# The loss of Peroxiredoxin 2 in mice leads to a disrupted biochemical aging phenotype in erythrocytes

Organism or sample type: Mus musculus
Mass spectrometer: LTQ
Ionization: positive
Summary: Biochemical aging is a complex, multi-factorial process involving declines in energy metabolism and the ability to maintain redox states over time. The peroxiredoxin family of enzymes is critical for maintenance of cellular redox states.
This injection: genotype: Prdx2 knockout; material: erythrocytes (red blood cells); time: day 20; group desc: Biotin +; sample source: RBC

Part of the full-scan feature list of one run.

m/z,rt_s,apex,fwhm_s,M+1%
167.0,378,1.7e5,48,-
204.1,378,8.4e4,9,-
205.0,379,1.1e5,5,-
411.0,380,1.2e5,8,-
185.1,381,9.4e4,35,-
195.8,382,1.1e6,14,-
336.8,382,1.2e5,9,-
151.1,384,2.6e5,30,-
135.1,384,2.3e5,14,-
152.1,384,1.5e5,35,-
198.1,385,1.9e5,22,-
411.8,385,9.2e4,5,-
324.3,386,1.6e5,23,31
194.0,386,1.0e5,19,-
182.0,386,1.3e5,42,-
164.0,387,2.4e5,23,-
209.8,387,1.8e5,26,-
127.1,388,1.8e5,2,16
150.1,388,1.3e5,16,-
168.1,388,1.1e5,44,-
